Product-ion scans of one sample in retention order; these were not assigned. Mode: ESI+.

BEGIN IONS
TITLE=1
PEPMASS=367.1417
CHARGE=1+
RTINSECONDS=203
215.107 43
243.102 43
261.113 38
275.128 37
289.108 40
303.123 63
321.134 43
331.118 40
349.129 67
367.139 100
END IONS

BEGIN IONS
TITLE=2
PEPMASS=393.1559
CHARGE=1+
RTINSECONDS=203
227.107 22
241.122 22
269.117 25
283.133 21
315.124 25
329.139 31
357.134 23
361.138 21
375.147 44
393.157 100
END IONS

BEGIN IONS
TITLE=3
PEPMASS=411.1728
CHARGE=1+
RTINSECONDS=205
241.123 77
287.127 75
301.144 73
315.123 99
347.113 73
347.150 90
375.147 92
393.118 76
393.161 93
411.169 100
END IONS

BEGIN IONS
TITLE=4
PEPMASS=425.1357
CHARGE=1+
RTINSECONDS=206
213.092 31
255.102 36
273.112 34
315.123 29
329.102 29
347.114 29
361.127 41
389.116 29
407.128 49
425.141 100
END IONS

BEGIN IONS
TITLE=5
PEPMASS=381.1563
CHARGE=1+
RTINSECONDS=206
215.107 41
229.122 42
257.117 54
271.133 42
299.128 44
303.124 46
317.139 66
345.134 46
363.146 68
381.157 100
END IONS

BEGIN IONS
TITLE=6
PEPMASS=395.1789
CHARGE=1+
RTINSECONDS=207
257.117 63
285.113 74
313.144 61
331.119 67
331.155 69
359.150 76
363.157 63
377.123 89
377.164 96
395.175 100
END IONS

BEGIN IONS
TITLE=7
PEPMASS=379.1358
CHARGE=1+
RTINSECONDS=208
89.060 29
241.122 19
287.129 20
301.108 19
315.124 26
333.134 26
343.155 19
361.130 34
361.169 21
379.139 100
END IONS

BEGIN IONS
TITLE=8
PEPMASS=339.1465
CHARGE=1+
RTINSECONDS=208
215.106 74
229.122 64
233.116 59
261.113 64
275.128 100
293.139 58
303.123 70
307.128 86
321.135 98
339.149 99
END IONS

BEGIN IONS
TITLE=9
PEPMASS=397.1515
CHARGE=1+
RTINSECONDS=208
231.102 54
255.102 52
273.112 65
301.108 56
319.119 65
333.133 70
361.125 53
365.131 59
379.138 69
397.149 100
END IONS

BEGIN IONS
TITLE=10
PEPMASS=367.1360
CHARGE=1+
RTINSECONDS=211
201.091 41
215.107 44
243.101 47
257.117 43
261.113 43
289.108 43
303.123 63
331.118 42
349.129 58
367.139 100
END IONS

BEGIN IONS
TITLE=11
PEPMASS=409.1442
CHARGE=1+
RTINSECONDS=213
215.107 22
257.117 21
285.113 25
299.128 21
313.108 22
331.119 26
345.134 27
363.145 25
391.136 37
409.149 100
END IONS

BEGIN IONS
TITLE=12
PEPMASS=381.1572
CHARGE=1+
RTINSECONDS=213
229.122 42
257.117 53
285.113 41
299.128 40
303.123 49
317.139 68
345.133 48
349.137 44
363.144 64
381.156 100
END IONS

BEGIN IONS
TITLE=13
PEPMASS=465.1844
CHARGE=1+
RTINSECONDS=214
295.134 22
309.112 28
323.128 21
341.139 28
383.148 24
387.148 23
401.164 24
433.161 31
447.171 30
465.190 100
END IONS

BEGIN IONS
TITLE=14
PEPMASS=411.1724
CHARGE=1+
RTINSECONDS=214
227.107 58
255.101 66
269.117 73
287.128 85
315.123 87
333.134 66
347.150 77
375.144 70
393.158 90
411.167 100
END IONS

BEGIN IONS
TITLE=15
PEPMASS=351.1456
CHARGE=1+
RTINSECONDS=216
199.111 35
227.106 37
245.116 43
259.133 38
273.113 39
287.128 49
305.140 44
315.123 34
333.135 62
351.146 100
END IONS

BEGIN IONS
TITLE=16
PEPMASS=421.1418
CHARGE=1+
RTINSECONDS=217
253.122 58
285.113 52
299.128 70
313.143 56
327.123 62
345.135 63
359.149 77
387.143 67
391.145 66
405.157 100
END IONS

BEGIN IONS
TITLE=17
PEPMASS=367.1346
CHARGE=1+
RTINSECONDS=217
229.122 36
243.102 38
257.117 39
261.112 35
289.107 46
303.123 56
321.134 37
349.129 52
349.166 36
367.138 100
END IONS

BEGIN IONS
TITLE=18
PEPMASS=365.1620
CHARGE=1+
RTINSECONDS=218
173.096 39
227.107 41
241.122 42
283.133 39
287.129 46
301.144 63
319.155 45
329.139 53
347.151 71
365.162 100
END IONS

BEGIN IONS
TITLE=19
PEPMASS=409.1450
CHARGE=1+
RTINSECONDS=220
243.102 19
257.117 21
285.113 23
303.123 19
327.122 20
331.118 28
345.134 22
373.125 19
391.134 31
409.149 100
END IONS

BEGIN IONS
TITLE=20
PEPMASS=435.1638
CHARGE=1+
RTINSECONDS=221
253.123 50
269.117 58
311.128 72
353.137 53
357.135 76
371.147 76
389.158 52
399.140 49
403.145 78
417.155 100
END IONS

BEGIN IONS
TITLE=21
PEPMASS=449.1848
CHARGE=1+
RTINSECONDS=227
175.075 45
251.109 46
279.138 46
325.144 56
343.154 48
371.151 68
385.169 57
413.161 51
417.167 47
431.175 100
END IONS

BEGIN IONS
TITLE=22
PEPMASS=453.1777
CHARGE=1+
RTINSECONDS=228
269.117 72
283.133 82
297.112 70
311.128 76
315.123 68
329.139 78
357.133 100
375.144 82
389.160 74
435.167 80
END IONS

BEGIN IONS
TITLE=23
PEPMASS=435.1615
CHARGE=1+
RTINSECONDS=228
297.112 11
311.128 13
329.139 11
339.123 12
357.135 13
371.148 14
389.159 11
403.139 12
417.151 18
435.165 100
END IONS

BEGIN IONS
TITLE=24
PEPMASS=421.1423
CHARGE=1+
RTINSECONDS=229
241.122 11
269.118 13
297.113 13
297.148 12
315.124 11
325.143 11
357.172 13
403.130 15
403.183 17
421.148 100
END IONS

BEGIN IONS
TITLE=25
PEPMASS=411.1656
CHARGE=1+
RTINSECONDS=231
227.107 70
245.117 70
273.112 78
287.128 100
315.122 93
329.139 69
333.134 93
347.149 74
375.141 76
393.154 77
END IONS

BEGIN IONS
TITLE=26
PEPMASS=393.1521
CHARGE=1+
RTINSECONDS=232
227.107 21
241.123 24
269.117 25
287.128 23
301.144 22
315.123 25
329.138 29
347.149 23
375.144 38
393.154 100
END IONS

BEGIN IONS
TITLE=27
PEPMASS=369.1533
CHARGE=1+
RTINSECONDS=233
217.123 73
231.101 83
245.117 100
273.112 87
287.128 72
291.123 84
305.139 92
333.133 76
351.145 87
369.150 73
END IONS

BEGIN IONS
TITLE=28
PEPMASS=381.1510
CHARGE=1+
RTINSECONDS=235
215.107 45
229.123 47
243.101 41
257.117 56
275.128 42
285.112 47
303.123 54
317.139 51
363.145 65
381.154 100
END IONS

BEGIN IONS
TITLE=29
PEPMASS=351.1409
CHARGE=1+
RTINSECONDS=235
217.122 32
227.107 39
245.117 47
273.112 43
287.128 48
291.124 33
305.138 45
333.133 64
333.170 39
351.144 100
END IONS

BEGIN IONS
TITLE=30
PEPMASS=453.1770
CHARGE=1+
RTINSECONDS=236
255.103 72
283.133 74
311.128 74
329.138 97
339.122 63
357.133 100
375.144 74
389.158 75
403.137 68
435.163 79
END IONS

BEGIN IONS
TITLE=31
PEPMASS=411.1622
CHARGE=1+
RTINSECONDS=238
227.107 91
255.102 68
269.118 68
273.112 80
287.128 94
315.123 100
333.134 97
347.149 82
361.128 66
393.153 90
END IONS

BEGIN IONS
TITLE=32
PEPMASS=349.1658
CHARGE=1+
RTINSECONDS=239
157.101 33
215.107 35
229.122 35
243.138 42
271.133 43
285.149 54
303.123 36
303.159 56
331.155 75
349.167 100
END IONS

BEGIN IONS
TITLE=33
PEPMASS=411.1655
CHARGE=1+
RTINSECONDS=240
227.107 48
245.117 50
269.117 49
273.112 51
287.128 63
315.123 70
333.134 54
347.149 51
393.152 53
411.169 100
END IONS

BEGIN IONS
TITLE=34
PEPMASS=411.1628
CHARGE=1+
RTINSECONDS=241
227.107 69
241.122 69
245.117 69
255.101 68
273.112 86
287.128 87
315.123 100
333.134 89
347.149 80
393.153 83
END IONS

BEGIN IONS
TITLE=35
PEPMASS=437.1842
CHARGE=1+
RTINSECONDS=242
253.122 59
295.133 58
299.128 68
313.143 76
341.138 67
355.152 58
359.150 57
373.166 74
401.158 56
419.172 100
END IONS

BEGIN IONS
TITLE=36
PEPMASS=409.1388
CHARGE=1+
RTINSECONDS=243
271.097 75
271.133 96
285.112 77
285.148 97
313.144 100
331.117 83
331.155 98
345.132 82
391.130 75
391.182 91
END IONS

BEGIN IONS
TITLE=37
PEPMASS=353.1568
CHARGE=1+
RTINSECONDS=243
187.112 63
215.106 80
229.122 86
257.117 71
275.128 90
289.143 98
307.154 65
317.139 84
335.149 100
353.160 98
END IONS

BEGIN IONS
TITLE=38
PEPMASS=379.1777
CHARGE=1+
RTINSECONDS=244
227.107 50
255.138 50
283.133 51
297.149 51
301.107 50
301.144 68
315.159 80
343.154 61
361.165 95
379.176 100
END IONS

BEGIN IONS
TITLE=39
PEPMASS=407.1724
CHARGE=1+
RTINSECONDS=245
269.118 19
283.133 21
301.144 18
311.128 17
315.159 17
329.139 22
343.154 26
361.164 18
389.158 33
407.170 100
END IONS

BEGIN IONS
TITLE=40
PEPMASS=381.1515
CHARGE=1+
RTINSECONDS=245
215.107 31
229.122 28
257.117 42
275.128 26
285.112 26
289.144 27
303.123 36
317.139 38
363.144 42
381.153 100
END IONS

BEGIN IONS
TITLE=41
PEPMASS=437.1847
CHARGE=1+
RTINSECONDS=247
253.123 62
281.117 58
285.112 58
299.128 61
313.144 83
341.139 90
359.149 98
373.165 83
401.158 62
419.170 100
END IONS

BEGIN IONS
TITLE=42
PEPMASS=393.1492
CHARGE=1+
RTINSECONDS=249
227.107 17
241.122 16
269.117 17
287.129 17
301.145 17
315.123 19
329.140 24
347.149 18
375.144 27
393.153 100
END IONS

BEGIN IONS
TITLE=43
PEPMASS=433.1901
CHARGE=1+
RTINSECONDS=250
109.065 15
267.138 14
309.148 15
327.160 16
341.176 15
355.155 17
369.171 18
397.163 18
415.177 28
433.190 100
END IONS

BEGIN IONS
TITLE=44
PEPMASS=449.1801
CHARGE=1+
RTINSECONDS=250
161.096 54
283.133 61
325.143 84
343.154 58
353.137 56
371.148 73
385.161 67
403.174 60
417.156 54
431.167 100
END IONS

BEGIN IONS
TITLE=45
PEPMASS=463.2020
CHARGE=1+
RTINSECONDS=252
173.096 25
279.138 26
325.143 30
339.126 25
339.159 26
367.151 24
385.169 29
399.181 23
445.193 35
463.205 100
END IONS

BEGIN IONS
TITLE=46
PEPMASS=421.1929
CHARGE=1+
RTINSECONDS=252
269.117 39
283.133 39
297.149 45
315.160 38
325.144 42
343.154 49
357.170 46
385.164 41
403.179 60
421.191 100
END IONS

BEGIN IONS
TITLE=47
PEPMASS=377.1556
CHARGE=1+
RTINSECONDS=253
225.128 21
253.122 23
271.133 28
285.149 21
299.128 26
313.144 26
317.139 19
331.154 26
359.149 37
377.159 100
END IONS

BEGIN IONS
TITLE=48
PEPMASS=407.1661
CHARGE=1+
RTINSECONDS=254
241.122 19
255.138 19
269.117 18
283.133 23
311.128 16
329.139 24
343.154 22
371.149 16
389.158 26
407.170 100
END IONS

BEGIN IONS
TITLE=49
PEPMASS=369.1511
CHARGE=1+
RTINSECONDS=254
203.107 71
231.101 76
245.117 97
273.112 75
291.123 100
305.139 83
319.117 68
323.150 58
333.133 60
351.144 82
END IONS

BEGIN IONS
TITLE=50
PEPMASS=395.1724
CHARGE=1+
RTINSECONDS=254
229.122 55
243.138 52
257.117 48
271.133 62
289.143 43
299.128 63
317.139 61
331.154 58
377.160 68
395.169 100
END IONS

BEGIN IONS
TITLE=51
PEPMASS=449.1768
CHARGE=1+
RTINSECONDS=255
283.133 13
297.148 13
311.127 11
325.143 12
353.138 12
371.147 16
385.164 11
417.159 11
431.167 14
449.181 100
END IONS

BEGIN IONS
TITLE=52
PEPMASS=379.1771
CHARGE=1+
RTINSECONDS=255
241.122 44
255.138 48
269.154 38
297.149 39
301.144 52
315.159 68
333.170 40
343.154 40
361.165 73
379.176 100
END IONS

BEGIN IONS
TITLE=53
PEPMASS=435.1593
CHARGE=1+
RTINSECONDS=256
311.127 10
311.164 8
325.143 9
357.132 9
371.189 10
389.154 8
403.134 8
417.144 9
417.199 8
435.162 100
END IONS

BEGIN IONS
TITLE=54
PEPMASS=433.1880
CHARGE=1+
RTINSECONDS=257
295.133 15
309.148 14
341.175 11
355.154 15
369.169 16
383.150 11
387.183 12
401.164 12
415.177 20
433.188 100
END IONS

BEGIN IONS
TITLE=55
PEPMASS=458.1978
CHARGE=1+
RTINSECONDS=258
303.123 63
317.138 63
345.133 86
363.144 88
377.159 70
391.137 65
395.171 58
405.150 63
409.149 74
423.161 100
END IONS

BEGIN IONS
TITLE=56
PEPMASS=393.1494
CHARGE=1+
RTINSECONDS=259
241.122 19
269.117 17
287.128 18
315.122 19
315.159 19
329.175 20
357.170 16
375.143 22
375.181 19
393.152 100
END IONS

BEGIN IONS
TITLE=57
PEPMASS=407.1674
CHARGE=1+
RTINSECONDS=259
241.122 22
269.117 18
283.133 22
301.144 21
311.128 18
315.159 19
329.138 29
343.153 24
389.157 30
407.169 100
END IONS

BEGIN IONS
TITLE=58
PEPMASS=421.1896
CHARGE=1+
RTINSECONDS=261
283.133 28
297.149 48
325.143 31
343.154 33
357.170 35
371.149 27
375.181 32
389.163 28
403.176 49
421.190 100
END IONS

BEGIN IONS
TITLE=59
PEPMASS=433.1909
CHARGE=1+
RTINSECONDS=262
157.101 14
267.139 13
309.148 15
327.158 13
337.142 14
355.154 16
369.169 14
387.182 17
415.176 21
433.188 100
END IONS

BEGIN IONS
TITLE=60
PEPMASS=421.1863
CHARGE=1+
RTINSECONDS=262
283.133 29
297.148 37
315.159 23
325.144 27
343.154 34
357.170 37
385.164 22
389.163 22
403.176 36
421.188 100
END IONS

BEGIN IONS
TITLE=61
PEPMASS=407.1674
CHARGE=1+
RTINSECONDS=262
255.138 17
269.117 19
283.133 22
301.144 19
311.128 17
329.139 22
343.154 17
361.165 17
389.156 26
407.169 100
END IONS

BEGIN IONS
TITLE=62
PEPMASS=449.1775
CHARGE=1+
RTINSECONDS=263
173.096 61
297.148 67
325.143 81
371.147 72
385.163 74
403.174 61
413.205 65
417.155 81
431.162 100
431.220 73
END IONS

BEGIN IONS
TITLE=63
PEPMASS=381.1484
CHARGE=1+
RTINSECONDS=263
215.107 43
229.122 40
243.102 35
257.117 39
285.148 39
303.123 56
345.170 35
363.142 46
363.181 38
381.153 100
END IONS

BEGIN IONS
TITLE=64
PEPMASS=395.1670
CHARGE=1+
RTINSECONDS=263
229.123 37
257.117 41
271.133 47
289.144 34
299.128 44
317.138 56
331.154 39
359.149 39
377.159 55
395.169 100
END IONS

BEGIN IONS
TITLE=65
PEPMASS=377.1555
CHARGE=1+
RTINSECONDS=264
253.122 23
257.117 17
271.133 23
285.148 21
299.128 25
299.164 18
313.143 22
331.154 23
359.149 31
377.158 100
END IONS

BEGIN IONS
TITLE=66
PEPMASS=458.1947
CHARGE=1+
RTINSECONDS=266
285.113 47
303.123 59
317.139 52
331.118 51
345.133 60
363.144 71
391.134 67
405.146 54
409.147 64
423.161 100
END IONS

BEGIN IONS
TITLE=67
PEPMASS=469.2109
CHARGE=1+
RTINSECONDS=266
109.064 100
155.070 75
173.096 74
187.111 88
225.128 80
257.117 75
287.128 76
355.153 84
373.167 81
401.161 84
END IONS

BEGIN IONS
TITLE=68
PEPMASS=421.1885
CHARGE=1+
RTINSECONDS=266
237.129 23
255.138 26
283.133 27
297.148 31
325.144 26
343.154 33
357.170 29
385.161 24
403.176 36
421.189 100
END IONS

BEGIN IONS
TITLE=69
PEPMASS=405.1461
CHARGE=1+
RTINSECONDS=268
281.153 12
299.128 10
299.165 9
309.148 10
327.159 14
341.176 10
359.187 9
369.169 10
387.184 18
405.152 100
END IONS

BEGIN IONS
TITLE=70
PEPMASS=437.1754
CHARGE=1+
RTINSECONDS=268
109.065 67
211.112 68
253.123 75
271.133 66
295.133 64
299.128 91
313.143 84
341.138 83
359.149 100
419.163 75
END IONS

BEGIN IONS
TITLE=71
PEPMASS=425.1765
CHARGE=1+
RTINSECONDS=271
227.107 63
241.123 83
269.117 78
287.128 72
301.143 83
315.122 71
329.138 100
347.149 98
361.165 70
375.141 66
END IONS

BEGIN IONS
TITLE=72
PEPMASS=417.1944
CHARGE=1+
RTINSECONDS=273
109.065 16
119.085 15
173.096 17
297.148 15
311.164 17
339.159 17
353.174 19
371.185 19
399.183 28
417.194 100
END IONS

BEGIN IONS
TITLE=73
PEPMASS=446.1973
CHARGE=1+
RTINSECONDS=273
273.112 66
291.122 72
319.117 66
333.132 67
351.144 100
379.136 96
393.148 65
397.144 70
405.150 77
411.160 85
END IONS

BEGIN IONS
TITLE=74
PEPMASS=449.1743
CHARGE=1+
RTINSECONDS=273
109.065 68
265.125 65
269.120 66
283.134 64
325.145 96
367.192 65
385.207 64
417.156 75
431.172 100
431.221 74
END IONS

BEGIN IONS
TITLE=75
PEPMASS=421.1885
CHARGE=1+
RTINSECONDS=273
255.137 24
283.133 28
297.149 28
315.159 26
325.143 24
343.154 34
357.170 25
389.161 21
403.173 35
421.188 100
END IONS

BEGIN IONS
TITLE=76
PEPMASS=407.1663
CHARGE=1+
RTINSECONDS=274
241.122 15
269.117 18
283.133 19
311.128 15
329.138 18
343.154 15
347.149 16
361.164 17
389.156 25
407.169 100
END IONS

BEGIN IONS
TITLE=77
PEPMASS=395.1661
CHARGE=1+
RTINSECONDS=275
187.111 33
229.123 42
243.138 34
257.117 42
271.133 49
289.143 36
299.128 49
317.138 64
377.157 46
395.169 100
END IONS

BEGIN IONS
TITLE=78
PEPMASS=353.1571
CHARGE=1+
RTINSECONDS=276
152.044 11
187.112 9
215.107 10
229.122 9
247.133 9
257.117 9
275.128 12
293.138 8
335.148 10
353.157 100
END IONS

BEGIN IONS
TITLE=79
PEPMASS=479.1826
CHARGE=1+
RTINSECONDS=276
107.085 9
109.065 10
123.080 9
187.112 9
267.138 9
295.133 10
401.161 10
447.162 9
461.175 10
479.188 100
END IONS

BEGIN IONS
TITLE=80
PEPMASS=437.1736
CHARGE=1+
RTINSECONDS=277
107.086 65
271.133 77
299.128 81
313.143 78
341.139 85
341.173 76
359.148 100
401.203 68
405.151 69
419.163 90
END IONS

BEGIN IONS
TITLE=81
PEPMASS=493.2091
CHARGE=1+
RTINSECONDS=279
119.086 12
123.080 12
159.080 12
159.117 14
173.096 16
175.075 12
369.169 11
397.163 14
475.197 12
493.207 100
END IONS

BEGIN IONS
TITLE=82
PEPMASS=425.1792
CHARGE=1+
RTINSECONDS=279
117.091 79
199.111 81
227.107 75
241.123 79
259.133 80
269.117 92
287.127 84
301.143 93
329.138 100
347.149 95
END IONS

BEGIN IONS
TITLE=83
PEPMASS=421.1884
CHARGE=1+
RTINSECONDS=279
227.107 18
255.138 18
283.134 22
297.148 21
315.159 19
325.143 22
343.154 27
375.181 17
403.172 26
421.185 100
END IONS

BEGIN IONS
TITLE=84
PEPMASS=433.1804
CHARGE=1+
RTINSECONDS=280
267.138 10
281.153 7
295.132 8
369.169 8
373.165 8
387.179 9
397.206 8
401.161 8
415.172 17
433.184 100
END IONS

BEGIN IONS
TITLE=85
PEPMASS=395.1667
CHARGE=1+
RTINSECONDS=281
215.107 38
229.122 39
257.117 54
271.133 52
275.128 40
299.128 42
317.138 49
345.133 41
377.157 54
395.172 100
END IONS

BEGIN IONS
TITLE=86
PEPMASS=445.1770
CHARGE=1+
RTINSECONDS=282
81.070 75
83.049 69
109.065 71
119.086 81
157.101 79
161.096 76
199.112 67
367.155 76
381.168 100
427.172 80
END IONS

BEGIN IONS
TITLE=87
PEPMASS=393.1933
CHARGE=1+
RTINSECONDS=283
255.138 57
269.154 61
297.149 58
301.143 54
315.122 49
315.159 73
329.175 60
347.185 50
375.182 80
393.192 100
END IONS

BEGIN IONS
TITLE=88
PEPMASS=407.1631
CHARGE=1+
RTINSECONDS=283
157.101 14
227.107 16
255.138 16
283.133 21
301.143 17
311.164 16
329.138 24
389.153 19
389.201 17
407.168 100
END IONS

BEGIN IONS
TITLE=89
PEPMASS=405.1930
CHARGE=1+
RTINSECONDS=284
267.138 20
299.128 20
299.164 19
327.159 28
341.175 22
345.170 21
359.185 23
369.169 20
387.181 36
405.191 100
END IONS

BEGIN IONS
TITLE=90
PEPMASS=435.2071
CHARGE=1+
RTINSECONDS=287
119.085 25
269.152 26
297.149 34
311.164 29
339.158 29
357.170 42
371.185 38
403.182 25
417.195 37
435.207 100
END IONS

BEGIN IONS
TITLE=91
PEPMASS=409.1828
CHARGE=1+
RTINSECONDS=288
229.122 60
243.138 68
271.133 89
285.148 71
299.128 78
313.144 65
331.154 100
345.169 65
359.149 83
391.174 78
END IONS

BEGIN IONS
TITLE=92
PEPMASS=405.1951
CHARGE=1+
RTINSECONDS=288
225.127 20
281.153 19
285.149 22
299.164 20
327.159 31
341.175 23
345.171 21
359.186 24
387.181 29
405.191 100
END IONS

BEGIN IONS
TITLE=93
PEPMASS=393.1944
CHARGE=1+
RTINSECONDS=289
241.122 50
255.137 54
269.154 70
297.149 70
315.159 71
329.175 61
333.169 50
347.185 49
375.182 79
393.192 100
END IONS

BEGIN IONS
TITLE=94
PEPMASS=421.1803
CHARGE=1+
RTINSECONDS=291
255.138 13
283.133 16
297.148 16
325.143 14
343.154 16
357.169 14
375.180 13
389.159 13
403.169 17
421.184 100
END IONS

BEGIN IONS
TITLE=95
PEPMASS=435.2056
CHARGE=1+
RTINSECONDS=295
225.128 22
297.148 30
311.164 31
325.146 22
339.159 33
357.171 38
371.185 25
375.182 27
417.190 30
435.207 100
END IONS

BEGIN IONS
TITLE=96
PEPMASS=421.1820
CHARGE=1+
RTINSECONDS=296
173.096 12
255.138 13
283.133 14
297.148 17
325.143 12
343.154 17
371.147 13
389.156 12
403.170 16
421.184 100
END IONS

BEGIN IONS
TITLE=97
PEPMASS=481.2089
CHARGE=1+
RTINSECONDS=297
107.085 17
109.065 19
119.085 22
123.081 20
159.117 17
189.091 18
283.133 19
325.143 19
343.153 20
481.204 100
END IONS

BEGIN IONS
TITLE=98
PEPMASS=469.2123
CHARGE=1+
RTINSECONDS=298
93.070 90
107.085 88
123.081 100
145.101 81
177.091 85
187.112 100
211.112 81
229.123 88
374.168 80
391.177 81
END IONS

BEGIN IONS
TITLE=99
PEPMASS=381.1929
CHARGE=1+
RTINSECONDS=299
215.107 67
229.123 59
243.138 77
257.154 61
271.133 77
285.148 77
289.143 76
303.159 100
331.154 74
363.181 89
END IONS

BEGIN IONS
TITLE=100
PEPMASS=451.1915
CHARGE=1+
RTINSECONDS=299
119.086 100
145.101 78
157.102 80
285.148 90
295.132 84
299.163 85
313.144 80
327.159 88
373.163 85
419.170 89
END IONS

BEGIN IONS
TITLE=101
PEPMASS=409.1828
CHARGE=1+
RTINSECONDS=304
225.127 67
229.122 63
271.133 86
285.149 73
299.128 61
313.143 96
331.153 100
359.148 76
377.159 65
391.172 67
END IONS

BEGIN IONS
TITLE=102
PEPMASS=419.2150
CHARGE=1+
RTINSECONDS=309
95.085 27
133.101 30
323.164 27
327.160 28
341.175 35
355.191 36
359.187 28
373.204 28
401.197 53
419.210 100
END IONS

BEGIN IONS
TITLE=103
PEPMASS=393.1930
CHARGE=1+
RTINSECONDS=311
241.122 36
255.138 45
269.153 39
283.133 37
287.164 35
297.149 35
301.143 32
315.159 54
375.180 39
393.190 100
END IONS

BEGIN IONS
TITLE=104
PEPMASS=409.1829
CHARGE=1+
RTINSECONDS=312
229.122 30
257.117 36
257.154 29
271.133 37
285.148 31
299.128 36
313.144 33
317.139 30
331.154 41
409.189 100
END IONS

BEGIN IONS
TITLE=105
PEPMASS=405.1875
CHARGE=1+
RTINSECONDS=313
267.138 14
281.154 13
285.149 14
299.164 15
327.159 21
341.175 13
345.170 13
373.165 14
387.175 22
405.190 100
END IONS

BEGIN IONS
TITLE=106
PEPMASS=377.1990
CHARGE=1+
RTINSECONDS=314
257.153 40
271.168 38
281.154 33
285.149 34
299.164 57
313.180 38
317.175 39
331.191 35
359.186 60
377.196 100
END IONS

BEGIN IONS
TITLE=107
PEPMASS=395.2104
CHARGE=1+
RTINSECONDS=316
171.116 66
173.096 71
229.123 65
257.153 76
271.167 67
285.149 72
299.164 100
317.139 70
317.175 88
345.170 76
END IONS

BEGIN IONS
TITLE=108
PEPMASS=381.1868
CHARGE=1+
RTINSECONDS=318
225.127 27
229.122 30
243.138 37
271.133 33
285.149 31
289.144 27
303.159 44
331.153 42
363.181 33
381.191 100
END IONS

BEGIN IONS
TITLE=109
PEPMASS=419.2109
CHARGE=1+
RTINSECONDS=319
145.101 20
171.117 23
173.097 20
253.122 22
295.169 22
313.180 20
341.175 28
359.186 20
401.192 26
419.208 100
END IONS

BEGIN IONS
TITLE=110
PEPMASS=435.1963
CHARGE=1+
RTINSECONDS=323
107.086 80
109.065 85
119.086 66
199.111 70
255.138 90
297.148 78
315.159 67
357.169 100
403.173 82
417.182 91
END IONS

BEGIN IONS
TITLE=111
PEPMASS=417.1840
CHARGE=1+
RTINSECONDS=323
109.065 7
119.086 8
173.097 7
183.117 8
325.096 11
339.159 8
357.168 8
385.161 8
399.222 11
417.190 100
END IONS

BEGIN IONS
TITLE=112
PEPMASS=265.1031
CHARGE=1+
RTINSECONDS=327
100.076 100
123.080 10
138.104 15
END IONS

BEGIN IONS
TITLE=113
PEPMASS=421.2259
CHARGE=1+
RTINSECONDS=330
107.085 56
133.101 53
145.101 52
159.117 55
173.097 58
269.154 55
325.180 62
343.190 55
389.158 70
421.227 100
END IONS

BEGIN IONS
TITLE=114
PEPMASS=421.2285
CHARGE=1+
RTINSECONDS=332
95.085 57
107.085 60
133.100 57
157.101 73
185.131 55
224.107 100
283.167 60
325.177 62
343.188 77
403.208 56
END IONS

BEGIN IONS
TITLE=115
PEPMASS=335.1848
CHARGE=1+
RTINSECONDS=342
95.085 34
107.085 39
109.101 31
173.132 35
243.138 32
257.154 40
303.159 36
317.174 37
317.211 67
335.183 100
END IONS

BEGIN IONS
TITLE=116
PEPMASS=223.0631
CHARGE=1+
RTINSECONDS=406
149.023 100
177.055 21
223.063 4
END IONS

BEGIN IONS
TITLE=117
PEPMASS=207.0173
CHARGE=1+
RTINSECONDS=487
115.964 100
116.972 7
133.975 40
156.991 9
165.991 6
184.001 15
END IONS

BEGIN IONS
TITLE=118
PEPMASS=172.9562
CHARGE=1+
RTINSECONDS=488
90.903 32
99.003 13
122.019 69
131.930 25
132.003 15
145.035 4
149.940 87
150.014 100
167.951 8
172.956 8
END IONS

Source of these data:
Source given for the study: environmental samples
MS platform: Q Exactive
Sample: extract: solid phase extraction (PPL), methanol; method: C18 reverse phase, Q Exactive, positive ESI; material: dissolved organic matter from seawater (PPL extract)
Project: Lab ETNP 2017 and 2018
